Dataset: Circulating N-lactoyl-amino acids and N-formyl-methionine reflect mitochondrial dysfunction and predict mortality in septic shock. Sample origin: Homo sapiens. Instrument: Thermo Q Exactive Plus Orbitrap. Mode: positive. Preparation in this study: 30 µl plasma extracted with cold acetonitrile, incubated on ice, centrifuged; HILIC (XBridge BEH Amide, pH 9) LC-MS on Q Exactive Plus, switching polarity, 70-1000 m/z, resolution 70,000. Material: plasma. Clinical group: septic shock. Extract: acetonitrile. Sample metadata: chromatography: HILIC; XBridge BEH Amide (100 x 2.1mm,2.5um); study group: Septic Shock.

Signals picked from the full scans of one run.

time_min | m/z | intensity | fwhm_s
4.14 | 337.142 | 1.5e5 | 14
4.14 | 236.171 | 1.4e5 | 5
4.14 | 117.114 | 1.4e5 | 15
4.14 | 170.092 | 1.3e5 | 16
4.14 | 297.106 | 1.2e5 | 7
4.14 | 306.986 | 1.1e5 | 8
4.14 | 233.020 | 1.0e5 | 6
4.14 | 173.081 | 9.8e4 | 11
4.14 | 651.371 | 9.6e4 | 7
4.14 | 174.055 | 9.0e4 | 7
4.14 | 280.120 | 8.6e4 | 8
4.14 | 536.123 | 8.6e4 | 6
4.14 | 316.114 | 8.3e4 | 5
4.14 | 760.583 | 8.0e4 | 13
4.14 | 241.105 | 7.9e4 | 11
4.14 | 263.110 | 7.7e4 | 13
4.14 | 383.259 | 7.2e4 | 32
4.14 | 214.144 | 7.2e4 | 12
4.14 | 501.199 | 6.9e4 | 18
4.14 | 269.030 | 6.0e4 | 5
4.14 | 794.468 | 5.9e4 | 6
4.14 | 321.181 | 5.7e4 | 6
4.14 | 206.045 | 5.6e4 | 9
4.14 | 224.095 | 5.5e4 | 9
4.14 | 412.755 | 5.2e4 | 9
4.14 | 285.123 | 5.2e4 | 11
4.14 | 229.012 | 4.9e4 | 13
4.14 | 71.049 | 4.7e4 | 5
4.14 | 786.599 | 4.6e4 | 17
4.14 | 782.567 | 4.6e4 | 13
4.16 | 296.149 | 5.6e5 | 7
4.16 | 290.135 | 4.7e5 | 12
4.16 | 591.317 | 4.0e5 | 8
4.16 | 220.064 | 3.2e5 | 5
4.16 | 646.416 | 3.0e5 | 6
4.16 | 242.046 | 2.6e5 | 4
4.16 | 130.050 | 2.0e5 | 6
4.16 | 226.082 | 2.0e5 | 8
4.16 | 268.009 | 1.8e5 | 9
4.16 | 490.286 | 1.7e5 | 5
4.16 | 160.096 | 1.7e5 | 11
4.16 | 546.327 | 1.5e5 | 5
4.16 | 185.056 | 1.4e5 | 5
4.16 | 339.166 | 1.2e5 | 5
4.16 | 339.133 | 1.2e5 | 7
4.16 | 228.027 | 1.1e5 | 7
4.16 | 130.097 | 1.0e5 | 9
4.16 | 308.173 | 1.0e5 | 7
4.16 | 316.175 | 7.8e4 | 6
4.16 | 311.014 | 7.4e4 | 5
4.16 | 378.240 | 6.0e4 | 13
4.16 | 270.006 | 5.7e4 | 8
4.16 | 233.100 | 5.3e4 | 6
4.16 | 386.124 | 5.0e4 | 9
4.16 | 195.121 | 4.8e4 | 45
4.18 | 154.061 | 4.7e5 | 5
4.18 | 101.035 | 4.9e4 | 46
4.20 | 368.254 | 6.4e5 | 7
4.20 | 446.259 | 2.8e5 | 5
4.20 | 203.139 | 2.2e5 | 5
4.20 | 326.146 | 1.5e5 | 8
4.20 | 304.161 | 1.1e5 | 6
4.20 | 260.076 | 9.8e4 | 6
4.20 | 233.150 | 9.7e4 | 7
4.20 | 213.087 | 8.1e4 | 5
4.20 | 173.092 | 7.8e4 | 13
4.20 | 735.499 | 7.8e4 | 6
4.20 | 158.082 | 7.7e4 | 14
4.20 | 414.095 | 6.8e4 | 8
4.20 | 325.967 | 5.7e4 | 5
4.20 | 412.254 | 5.4e4 | 18
4.22 | 402.233 | 5.2e5 | 5
4.22 | 135.003 | 2.4e5 | 20
4.22 | 223.021 | 1.1e5 | 6
4.22 | 460.217 | 1.1e5 | 5
4.22 | 97.040 | 7.6e4 | 73
4.22 | 138.013 | 5.3e4 | 15
4.22 | 136.062 | 5.1e4 | 50
4.22 | 112.051 | 5.1e4 | 23
4.22 | 311.146 | 4.4e4 | 9
4.24 | 176.066 | 8.0e5 | 5
4.24 | 358.207 | 6.9e5 | 5
4.24 | 721.484 | 4.6e5 | 8
4.24 | 362.249 | 2.8e5 | 7
4.24 | 144.982 | 1.9e5 | 54
4.24 | 188.092 | 1.6e5 | 6
4.24 | 234.024 | 1.2e5 | 5
4.24 | 197.053 | 8.1e4 | 5
4.24 | 563.390 | 7.9e4 | 7
4.24 | 170.081 | 7.2e4 | 12
4.24 | 759.572 | 5.7e4 | 14
4.24 | 306.166 | 4.8e4 | 9
4.24 | 142.061 | 4.4e4 | 17
4.26 | 366.187 | 5.6e5 | 5
4.26 | 103.050 | 2.7e5 | 7
4.26 | 217.068 | 2.5e5 | 7
4.26 | 173.129 | 1.3e5 | 7
4.26 | 408.197 | 1.3e5 | 4
4.26 | 83.049 | 1.2e5 | 8
4.26 | 158.093 | 1.2e5 | 9
4.26 | 248.043 | 9.3e4 | 7
4.26 | 159.076 | 9.1e4 | 6
4.26 | 243.084 | 7.5e4 | 5
4.26 | 103.061 | 5.5e4 | 6
4.26 | 220.108 | 5.3e4 | 19
4.26 | 289.071 | 5.1e4 | 30
4.26 | 630.348 | 5.1e4 | 5
4.26 | 239.139 | 4.4e4 | 5
4.28 | 314.181 | 9.1e5 | 5
4.28 | 176.029 | 4.3e5 | 5
4.28 | 299.085 | 4.2e5 | 5
4.28 | 146.118 | 4.0e5 | 6
4.28 | 133.099 | 3.5e5 | 8
4.28 | 277.104 | 2.8e5 | 6
4.28 | 187.058 | 2.8e5 | 7
4.28 | 232.030 | 2.8e5 | 5
4.28 | 297.154 | 2.6e5 | 5
4.28 | 235.092 | 2.1e5 | 6
4.28 | 154.084 | 1.8e5 | 6
4.28 | 707.468 | 1.3e5 | 5
4.28 | 137.083 | 9.1e4 | 7
4.28 | 227.089 | 8.8e4 | 15
4.28 | 319.136 | 8.6e4 | 5
4.28 | 286.115 | 7.7e4 | 11
4.28 | 549.266 | 5.8e4 | 5
4.28 | 369.243 | 5.2e4 | 11
4.28 | 288.181 | 5.1e4 | 13
4.30 | 577.185 | 5.4e5 | 6
4.30 | 180.102 | 3.3e5 | 6
4.30 | 283.033 | 2.7e5 | 8
4.30 | 137.069 | 2.7e5 | 12
4.30 | 132.066 | 2.7e5 | 6
4.30 | 90.055 | 2.3e5 | 6
4.30 | 190.155 | 2.2e5 | 5
4.30 | 255.123 | 8.9e4 | 6
4.30 | 176.139 | 8.8e4 | 23
4.30 | 177.069 | 6.9e4 | 11
4.30 | 202.108 | 6.3e4 | 9
4.30 | 565.261 | 6.3e4 | 10
4.30 | 544.311 | 4.9e4 | 5
4.32 | 245.077 | 5.3e5 | 6
4.32 | 604.108 | 5.0e5 | 6
4.32 | 289.041 | 2.9e5 | 7
4.32 | 414.054 | 2.1e5 | 5
4.32 | 620.069 | 1.8e5 | 10
4.32 | 209.056 | 1.5e5 | 5
4.32 | 614.062 | 1.2e5 | 4
4.32 | 310.690 | 1.1e5 | 7
4.32 | 204.123 | 8.7e4 | 14
4.32 | 561.592 | 7.0e4 | 5
4.32 | 626.090 | 6.8e4 | 8
4.32 | 532.117 | 6.5e4 | 7
4.32 | 581.123 | 6.3e4 | 5
4.32 | 240.084 | 5.8e4 | 7
4.32 | 371.032 | 5.7e4 | 5
4.32 | 563.070 | 4.6e4 | 6
4.32 | 70.065 | 4.3e4 | 16
4.34 | 242.068 | 6.9e5 | 6
4.34 | 276.181 | 5.8e5 | 6
4.34 | 252.196 | 5.6e5 | 8
4.34 | 275.110 | 4.0e5 | 5
4.34 | 519.088 | 3.2e5 | 7
4.34 | 263.139 | 3.2e5 | 5
4.34 | 396.043 | 2.8e5 | 7
4.34 | 503.384 | 1.7e5 | 7
4.34 | 374.035 | 1.4e5 | 6
4.34 | 561.073 | 1.3e5 | 7
4.34 | 89.071 | 1.3e5 | 10
4.34 | 203.116 | 1.3e5 | 11
4.34 | 654.008 | 1.1e5 | 7
4.34 | 200.139 | 9.7e4 | 7
4.34 | 126.012 | 9.5e4 | 6
4.34 | 618.385 | 8.0e4 | 7
4.34 | 125.004 | 6.5e4 | 6
4.34 | 324.058 | 6.2e4 | 5
4.34 | 656.004 | 6.2e4 | 10
4.34 | 71.060 | 5.8e4 | 13
4.34 | 390.009 | 5.2e4 | 5
4.34 | 546.254 | 4.6e4 | 5
4.36 | 242.100 | 1.1e6 | 6
4.36 | 220.118 | 8.8e5 | 6
4.36 | 111.053 | 4.1e5 | 7
4.36 | 171.017 | 3.3e5 | 6
4.36 | 314.123 | 3.2e5 | 5
4.36 | 96.081 | 1.7e5 | 6
4.36 | 160.043 | 1.6e5 | 5
4.36 | 220.129 | 1.3e5 | 10
4.36 | 168.077 | 1.2e5 | 23
4.36 | 244.064 | 1.1e5 | 4
4.36 | 116.034 | 1.1e5 | 6
4.36 | 473.064 | 1.1e5 | 7
4.36 | 215.064 | 8.3e4 | 5
4.36 | 177.025 | 6.9e4 | 6
4.36 | 434.326 | 6.1e4 | 5
4.36 | 134.058 | 5.3e4 | 5
4.38 | 231.084 | 1.1e6 | 5
4.38 | 226.128 | 3.7e5 | 4
4.38 | 194.118 | 3.6e5 | 58
4.38 | 134.118 | 2.8e5 | 13
4.38 | 304.161 | 2.2e5 | 6
